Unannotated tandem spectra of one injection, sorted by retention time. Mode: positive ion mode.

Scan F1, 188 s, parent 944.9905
944.9958 (100), 913.7729 (30), 822.1900 (30), 764.7478 (32), 732.4532 (27), 702.1136 (27), 696.8403 (35), 690.9337 (30), 618.8951 (35), 588.6039 (29), 577.9077 (48), 494.0821 (33), 408.6877 (45), 376.9464 (27), 369.8823 (30), 365.8598 (33), 287.9984 (26), 193.0951 (36), 175.0336 (44), 174.0383 (30), 162.0549 (34), 136.0647 (46)

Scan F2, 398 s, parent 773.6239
773.6241 (14), 727.5175 (8), 659.8152 (8), 631.5901 (10), 615.7292 (8), 594.2457 (11), 591.5738 (8), 565.1620 (10), 515.0049 (9), 375.2118 (9), 374.7729 (8), 364.9479 (12), 361.2660 (9), 327.2478 (11), 274.9524 (9), 185.0712 (17), 184.0990 (11), 184.0726 (100), 154.0113 (9), 137.8630 (9), 117.0881 (13), 80.9523 (9)

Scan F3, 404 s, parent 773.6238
773.6215 (9), 697.5120 (7), 655.1866 (7), 638.7139 (7), 636.0490 (9), 632.5794 (6), 541.1322 (8), 509.3586 (7), 502.3170 (8), 411.3281 (10), 368.7132 (6), 344.0760 (6), 335.2796 (6), 321.1344 (7), 292.3055 (9), 185.0805 (15), 184.0728 (100), 181.8900 (7), 178.0260 (7), 146.9594 (7), 135.0070 (6), 97.0626 (9)

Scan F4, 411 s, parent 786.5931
783.5849 (18), 675.0991 (14), 606.6378 (18), 605.5509 (28), 603.5324 (52), 569.8410 (14), 504.2528 (16), 484.8511 (14), 446.3869 (15), 385.9734 (13), 353.2743 (17), 337.2724 (18), 330.9948 (18), 274.1554 (18), 204.9282 (13), 186.0803 (15), 185.0764 (13), 184.1006 (16), 184.0731 (100), 121.0795 (15), 111.0861 (14), 94.0006 (18)

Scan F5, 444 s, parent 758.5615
742.5808 (6), 571.4601 (7), 551.5029 (7), 488.6665 (6), 472.7846 (7), 435.1105 (7), 418.3113 (8), 358.1179 (6), 340.2904 (7), 339.2885 (11), 314.9977 (8), 268.8295 (6), 185.1431 (6), 184.0740 (100), 183.7797 (6), 183.0447 (7), 177.0329 (7), 142.1674 (8), 135.1160 (7), 121.1013 (9), 113.1340 (11), 49.9724 (9)

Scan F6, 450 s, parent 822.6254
822.6326 (16), 768.5573 (11), 765.5897 (12), 761.5269 (12), 742.5543 (12), 733.5194 (12), 709.5206 (12), 482.0932 (12), 473.1914 (14), 470.3072 (12), 459.8897 (12), 430.7637 (13), 371.3023 (11), 300.9745 (15), 287.9987 (12), 265.1366 (13), 185.0763 (16), 184.1115 (14), 184.0733 (100), 178.0766 (15), 140.0753 (16), 113.0601 (14)

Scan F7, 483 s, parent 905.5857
901.3647 (12), 768.5995 (14), 743.5754 (15), 742.5673 (13), 740.5780 (12), 737.5301 (12), 721.4784 (12), 709.5128 (17), 649.5023 (17), 629.6133 (13), 629.5515 (37), 628.5247 (19), 627.5284 (100), 584.0649 (12), 508.0139 (12), 431.8327 (14), 342.3012 (14), 287.9884 (13), 283.0193 (27), 267.2592 (16), 184.0706 (13), 181.0787 (12)

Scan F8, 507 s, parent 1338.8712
1259.5403 (8), 1178.5334 (8), 994.9899 (9), 842.5208 (7), 806.5445 (12), 781.5453 (7), 744.5593 (7), 743.6320 (8), 654.6883 (9), 649.6270 (9), 630.6232 (9), 601.6049 (7), 528.2070 (12), 368.1391 (8), 367.1414 (19), 366.2138 (7), 366.1393 (100), 235.8911 (7), 231.1736 (9), 169.1559 (8), 168.0684 (9), 138.0545 (8)

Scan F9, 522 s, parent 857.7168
797.5425 (6), 794.6099 (8), 793.5801 (7), 782.5681 (8), 743.5831 (14), 742.5808 (8), 738.5667 (7), 653.5413 (9), 603.5274 (6), 601.5366 (7), 579.5240 (7), 577.5233 (6), 491.3683 (6), 366.1336 (6), 352.2100 (6), 283.0192 (9), 247.1384 (7), 185.0743 (12), 184.0733 (100), 163.1499 (7), 135.0024 (7), 127.9057 (6)

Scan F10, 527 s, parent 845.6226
845.6206 (23), 843.4921 (12), 841.5992 (11), 808.0031 (11), 786.5522 (11), 785.5400 (13), 784.5839 (11), 781.5474 (11), 780.5539 (14), 720.5862 (12), 659.5355 (13), 658.5811 (13), 656.5865 (17), 596.8274 (10), 465.3458 (10), 427.2971 (12), 392.2990 (11), 370.8125 (10), 185.0823 (11), 184.1467 (12), 184.0720 (100), 146.9744 (10)

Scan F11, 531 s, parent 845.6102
845.6224 (16), 785.5390 (16), 783.5262 (12), 781.5683 (11), 781.5056 (10), 780.5417 (10), 774.5415 (9), 747.6024 (8), 743.6028 (11), 661.5710 (9), 628.5112 (10), 589.5499 (9), 502.8296 (8), 452.1380 (8), 350.2020 (9), 309.2451 (10), 305.9768 (13), 236.0956 (9), 235.7964 (8), 185.0736 (9), 184.0715 (100), 146.9799 (8)

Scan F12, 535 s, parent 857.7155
853.6839 (6), 797.4818 (6), 792.5882 (7), 791.5591 (6), 758.2811 (6), 743.5752 (6), 742.5583 (14), 653.5553 (6), 546.2595 (5), 379.9168 (6), 324.9256 (6), 320.0137 (6), 283.0194 (9), 280.8213 (7), 186.0728 (6), 185.0759 (19), 184.0733 (100), 146.9830 (9), 121.1036 (7), 120.9658 (6), 95.0870 (5), 86.0950 (6)

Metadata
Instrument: maXis
Run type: blank
Method: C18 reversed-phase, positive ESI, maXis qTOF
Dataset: Cross Sectional CF Sputum Samples
